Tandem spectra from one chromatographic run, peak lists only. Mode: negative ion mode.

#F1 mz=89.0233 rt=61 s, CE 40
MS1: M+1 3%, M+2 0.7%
m/z,相対強度 (%)
71.013,2
87.008,2
89.023,100

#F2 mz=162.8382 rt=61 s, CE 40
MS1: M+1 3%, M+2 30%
m/z,相対強度 (%)
78.957,7
89.023,12
96.969,21
104.033,2
119.048,6
136.932,3
147.044,5
162.838,100

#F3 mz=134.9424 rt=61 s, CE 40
m/z,相対強度 (%)
54.009,2
65.013,6
78.948,2
78.958,14
92.024,100
92.045,3
93.027,3
96.968,6
99.925,9
133.012,2

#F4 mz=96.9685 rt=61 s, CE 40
m/z,相対強度 (%)
78.958,100
96.969,16

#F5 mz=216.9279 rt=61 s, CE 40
m/z,相対強度 (%)
78.958,73
88.039,5
96.969,100
116.065,2
127.869,4
128.033,3
168.043,12
187.072,4
187.109,3
198.917,20

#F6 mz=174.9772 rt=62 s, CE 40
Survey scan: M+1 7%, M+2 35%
m/z,相対強度 (%)
73.028,31
78.958,59
99.008,5
116.927,20
117.018,100
118.050,4
146.960,6
148.986,11
150.983,5
158.925,18

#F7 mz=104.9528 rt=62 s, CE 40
m/z,相対強度 (%)
72.785,100
89.723,93
103.260,95

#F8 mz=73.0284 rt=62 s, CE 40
m/z,相対強度 (%)
53.921,6
54.385,6
73.029,100

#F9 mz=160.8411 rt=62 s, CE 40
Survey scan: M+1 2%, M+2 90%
m/z,相対強度 (%)
80.068,2
89.023,4
104.033,3
116.927,2
125.874,2
157.862,2
160.841,100

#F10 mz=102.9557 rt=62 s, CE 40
m/z,相対強度 (%)
57.033,57
72.008,100
74.024,90
89.472,34

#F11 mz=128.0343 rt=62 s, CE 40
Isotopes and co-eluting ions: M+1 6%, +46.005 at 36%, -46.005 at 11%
m/z,相対強度 (%)
70.904,5
88.039,100
128.034,84

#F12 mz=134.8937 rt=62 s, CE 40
m/z,相対強度 (%)
65.013,1
78.958,5
92.024,36
93.027,2
96.968,3
99.925,4
133.015,1
134.894,100

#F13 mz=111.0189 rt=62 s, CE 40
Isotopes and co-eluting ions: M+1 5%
m/z,相対強度 (%)
78.958,10
107.150,5
111.019,100

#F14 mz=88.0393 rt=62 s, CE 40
m/z,相対強度 (%)
71.013,100
88.039,99

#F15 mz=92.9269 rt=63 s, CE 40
m/z,相対強度 (%)
79.421,2
79.956,2
92.927,100

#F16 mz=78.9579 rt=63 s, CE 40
m/z,相対強度 (%)
62.963,1
78.958,100

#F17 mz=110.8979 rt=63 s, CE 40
m/z,相対強度 (%)
78.958,80
110.898,100

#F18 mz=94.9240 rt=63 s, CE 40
m/z,相対強度 (%)
78.958,100
94.924,3

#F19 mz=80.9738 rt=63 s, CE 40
m/z,相対強度 (%)
58.190,100

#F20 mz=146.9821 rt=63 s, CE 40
m/z,相対強度 (%)
50.725,9
70.296,13
89.024,100
103.058,12
120.954,23

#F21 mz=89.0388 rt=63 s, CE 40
m/z,相対強度 (%)
71.013,100
87.008,73

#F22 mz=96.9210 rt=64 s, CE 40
m/z,相対強度 (%)
78.958,100

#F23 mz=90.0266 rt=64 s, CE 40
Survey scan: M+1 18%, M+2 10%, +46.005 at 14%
m/z,相対強度 (%)
69.333,6
80.057,7
80.337,6
90.027,100

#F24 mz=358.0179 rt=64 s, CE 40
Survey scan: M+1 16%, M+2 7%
m/z,相対強度 (%)
78.958,37
96.969,21
111.008,52
136.059,17
154.927,21
180.067,14
182.021,100
184.001,24
210.015,74
254.007,87
358.015,67

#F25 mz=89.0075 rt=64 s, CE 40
m/z,相対強度 (%)
71.013,100
87.008,79

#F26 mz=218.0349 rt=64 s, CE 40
m/z,相対強度 (%)
77.998,15
78.958,97
89.023,24
127.869,26
128.033,34
129.866,15
151.025,14
168.042,100
200.059,13

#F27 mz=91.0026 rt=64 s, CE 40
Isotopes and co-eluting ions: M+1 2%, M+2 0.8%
m/z,相対強度 (%)
58.376,100

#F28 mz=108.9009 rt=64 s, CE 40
m/z,相対強度 (%)
78.958,52
81.907,38
82.028,84
108.901,100

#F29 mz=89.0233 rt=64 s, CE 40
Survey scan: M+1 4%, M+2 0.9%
m/z,相対強度 (%)
71.013,3
87.008,2
89.023,100

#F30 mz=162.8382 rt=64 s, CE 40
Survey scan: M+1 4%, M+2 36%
m/z,相対強度 (%)
78.958,4
89.023,5
96.969,9
104.034,1
119.049,4
147.045,2
162.838,100

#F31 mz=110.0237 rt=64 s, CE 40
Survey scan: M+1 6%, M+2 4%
m/z,相対強度 (%)
78.957,13
82.028,27
86.119,7
110.024,100

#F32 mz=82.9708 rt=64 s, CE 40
m/z,相対強度 (%)
58.432,92
63.146,100

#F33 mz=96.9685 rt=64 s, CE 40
m/z,相対強度 (%)
78.958,100
96.969,17

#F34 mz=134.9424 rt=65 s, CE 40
m/z,相対強度 (%)
65.013,4
78.958,16
92.024,100
93.028,5
96.969,8
99.924,11

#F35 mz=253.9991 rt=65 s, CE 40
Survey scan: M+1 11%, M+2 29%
m/z,相対強度 (%)
54.913,5
78.958,14
119.048,13
125.871,5
163.039,21
180.066,100
181.069,7
182.024,7
236.878,7
253.998,20

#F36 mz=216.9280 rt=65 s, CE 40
m/z,相対強度 (%)
78.958,63
88.039,7
89.023,3
96.920,5
96.969,100
101.071,3
127.870,3
128.033,3
168.043,11
169.842,2
187.071,9
198.917,18
213.807,3
213.849,4

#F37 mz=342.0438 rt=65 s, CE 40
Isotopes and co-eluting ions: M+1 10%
m/z,相対強度 (%)
78.958,13
96.968,7
111.007,16
128.034,9
135.030,9
162.837,12
164.951,7
166.048,98
167.050,9
168.027,34
194.043,89
238.032,67
303.075,15
342.045,100

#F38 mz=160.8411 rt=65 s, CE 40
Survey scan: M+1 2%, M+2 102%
m/z,相対強度 (%)
89.023,2
92.927,1
99.043,1
104.034,2
116.927,2
119.049,1
160.841,100

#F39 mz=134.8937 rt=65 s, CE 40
m/z,相対強度 (%)
65.013,2
78.958,5
92.024,37
93.028,1
96.969,3
99.925,4
126.029,1
134.894,100

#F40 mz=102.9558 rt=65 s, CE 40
m/z,相対強度 (%)
72.008,33
74.024,100

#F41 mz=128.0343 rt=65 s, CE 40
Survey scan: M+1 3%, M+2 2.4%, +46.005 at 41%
m/z,相対強度 (%)
60.332,4
70.994,3
88.039,100
128.034,60

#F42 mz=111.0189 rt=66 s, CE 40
m/z,相対強度 (%)
78.958,15
111.019,100

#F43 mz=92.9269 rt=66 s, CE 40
m/z,相対強度 (%)
63.985,1
92.927,100

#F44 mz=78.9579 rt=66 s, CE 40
m/z,相対強度 (%)
78.918,1
78.937,1
78.958,100
78.980,1

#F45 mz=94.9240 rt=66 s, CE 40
m/z,相対強度 (%)
78.958,100
94.924,5

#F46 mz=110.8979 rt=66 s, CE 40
m/z,相対強度 (%)
78.959,40
94.070,35
98.934,39
110.898,100

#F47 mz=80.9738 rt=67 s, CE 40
m/z,相対強度 (%)
53.301,100

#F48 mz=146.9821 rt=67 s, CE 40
m/z,相対強度 (%)
89.023,100
104.959,10
112.951,10
120.954,20
144.954,10

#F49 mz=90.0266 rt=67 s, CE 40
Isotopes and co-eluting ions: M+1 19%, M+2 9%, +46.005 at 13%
m/z,相対強度 (%)
69.416,6
90.027,100

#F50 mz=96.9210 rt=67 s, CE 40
m/z,相対強度 (%)
78.958,100

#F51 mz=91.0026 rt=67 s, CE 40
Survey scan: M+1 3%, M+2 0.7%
m/z,相対強度 (%)
70.150,100

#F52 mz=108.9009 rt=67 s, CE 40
m/z,相対強度 (%)
69.097,37
78.958,56
80.053,43
85.046,40
108.900,100

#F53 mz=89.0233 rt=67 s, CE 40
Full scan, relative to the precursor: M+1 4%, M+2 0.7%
m/z,相対強度 (%)
71.013,3
87.008,2
89.023,100

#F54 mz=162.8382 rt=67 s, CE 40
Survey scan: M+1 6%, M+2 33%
m/z,相対強度 (%)
70.926,1
78.958,5
89.023,6
94.923,1
96.969,12
119.049,2
120.956,1
136.931,2
147.044,3
162.838,100

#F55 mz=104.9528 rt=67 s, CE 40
m/z,相対強度 (%)
80.131,100
88.562,93
90.824,94

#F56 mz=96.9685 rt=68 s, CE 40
m/z,相対強度 (%)
78.958,100
96.969,15

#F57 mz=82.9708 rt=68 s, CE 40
m/z,相対強度 (%)
67.481,100
80.056,99

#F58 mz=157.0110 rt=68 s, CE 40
m/z,相対強度 (%)
78.958,58
89.023,64
96.969,100
125.872,7
128.899,10
129.002,5
130.982,13
138.913,17

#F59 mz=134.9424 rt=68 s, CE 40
m/z,相対強度 (%)
58.035,2
65.013,8
78.958,9
92.024,100
93.028,3
96.969,4
99.925,7
133.014,3

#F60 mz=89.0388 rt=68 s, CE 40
m/z,相対強度 (%)
71.013,100
87.008,74

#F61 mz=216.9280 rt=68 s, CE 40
m/z,相対強度 (%)
78.958,68
89.023,9
92.927,6
96.921,7
96.969,100
127.870,10
144.161,4
148.948,5
156.914,5
168.042,14
198.918,18

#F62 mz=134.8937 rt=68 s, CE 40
m/z,相対強度 (%)
53.975,2
65.013,6
78.958,11
92.024,100
93.028,2
95.047,2
96.968,5
99.924,3
133.015,3
134.894,76

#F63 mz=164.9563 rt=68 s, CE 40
m/z,相対強度 (%)
78.958,46
89.023,9
92.927,9
96.969,100
136.931,11
147.046,4

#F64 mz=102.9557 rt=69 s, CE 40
m/z,相対強度 (%)
57.033,44
72.008,80
74.024,100

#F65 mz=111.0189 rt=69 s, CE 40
m/z,相対強度 (%)
78.911,8
104.506,10
111.019,100

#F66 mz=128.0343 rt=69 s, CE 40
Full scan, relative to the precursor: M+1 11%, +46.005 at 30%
m/z,相対強度 (%)
72.242,6
74.605,7
88.039,81
128.034,100

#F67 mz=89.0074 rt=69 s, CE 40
m/z,相対強度 (%)
71.013,100
87.008,89

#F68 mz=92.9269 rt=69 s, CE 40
m/z,相対強度 (%)
59.662,2
60.001,2
60.192,2
92.927,100

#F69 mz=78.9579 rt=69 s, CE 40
m/z,相対強度 (%)
78.918,1
78.958,100
78.978,1

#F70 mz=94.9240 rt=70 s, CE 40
m/z,相対強度 (%)
78.958,100
79.956,1
94.924,6

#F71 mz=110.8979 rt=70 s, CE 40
m/z,相対強度 (%)
78.958,55
110.898,100

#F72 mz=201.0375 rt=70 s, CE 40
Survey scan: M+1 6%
m/z,相対強度 (%)
78.958,5
88.039,4
89.023,100
90.028,4
129.002,4
135.030,3
138.921,3
145.061,3
154.914,11
156.997,4
201.034,5

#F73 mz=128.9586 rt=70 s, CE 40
m/z,相対強度 (%)
61.987,8
88.039,100
113.034,19
114.019,12

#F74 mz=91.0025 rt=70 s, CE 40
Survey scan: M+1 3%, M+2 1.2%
m/z,相対強度 (%)
61.460,100

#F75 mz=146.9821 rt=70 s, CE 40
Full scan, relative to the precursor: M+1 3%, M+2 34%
m/z,相対強度 (%)
61.987,5
89.023,100
102.903,4
104.957,6
120.953,14

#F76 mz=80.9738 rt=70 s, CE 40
m/z,相対強度 (%)
56.711,100

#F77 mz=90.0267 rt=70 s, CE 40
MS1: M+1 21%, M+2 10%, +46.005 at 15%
m/z,相対強度 (%)
51.697,5
77.014,6
90.027,100

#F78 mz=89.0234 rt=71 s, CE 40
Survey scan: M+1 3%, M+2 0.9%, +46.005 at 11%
m/z,相対強度 (%)
71.013,2
87.008,2
89.023,100

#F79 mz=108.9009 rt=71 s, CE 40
m/z,相対強度 (%)
74.526,30
78.957,46
102.458,32
108.901,100

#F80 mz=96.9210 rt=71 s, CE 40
m/z,相対強度 (%)
78.958,100

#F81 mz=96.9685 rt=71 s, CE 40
m/z,相対強度 (%)
78.958,100
96.969,15

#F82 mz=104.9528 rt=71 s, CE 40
m/z,相対強度 (%)
51.077,82
64.959,94
67.898,100
75.097,92
76.026,91
76.902,88

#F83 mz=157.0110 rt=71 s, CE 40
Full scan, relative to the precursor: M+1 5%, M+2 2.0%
m/z,相対強度 (%)
78.958,31
86.994,3
89.023,100
90.026,4
96.969,63
98.973,2
102.988,5
125.872,2
128.899,6
129.003,4
130.984,11
138.914,10

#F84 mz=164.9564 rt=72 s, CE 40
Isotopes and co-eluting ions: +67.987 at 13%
m/z,相対強度 (%)
78.958,42
89.023,9
91.953,2
92.927,5
96.969,100
119.049,4
136.932,8
147.047,3

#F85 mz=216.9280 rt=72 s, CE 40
m/z,相対強度 (%)
78.958,69
89.023,24
92.927,7
96.969,100
168.043,14
198.918,22

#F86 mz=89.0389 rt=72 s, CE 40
m/z,相対強度 (%)
71.013,100
87.008,94

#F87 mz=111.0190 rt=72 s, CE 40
m/z,相対強度 (%)
76.247,10
78.958,15
80.146,12
87.293,10
111.019,100

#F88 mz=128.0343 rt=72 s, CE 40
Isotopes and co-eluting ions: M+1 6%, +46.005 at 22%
m/z,相対強度 (%)
55.996,8
88.039,33
128.034,100

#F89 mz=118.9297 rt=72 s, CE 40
m/z,相対強度 (%)
61.987,100
78.179,13
113.846,13
118.927,55

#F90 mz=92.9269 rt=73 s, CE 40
m/z,相対強度 (%)
67.889,2
92.927,100

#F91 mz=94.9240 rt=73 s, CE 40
m/z,相対強度 (%)
78.958,100
79.956,1
94.924,6

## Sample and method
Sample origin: Homo sapiens
Acquired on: Thermo Orbitrap Exploris 120
Material: whole blood
Method: negative ion mode, C18
Sample: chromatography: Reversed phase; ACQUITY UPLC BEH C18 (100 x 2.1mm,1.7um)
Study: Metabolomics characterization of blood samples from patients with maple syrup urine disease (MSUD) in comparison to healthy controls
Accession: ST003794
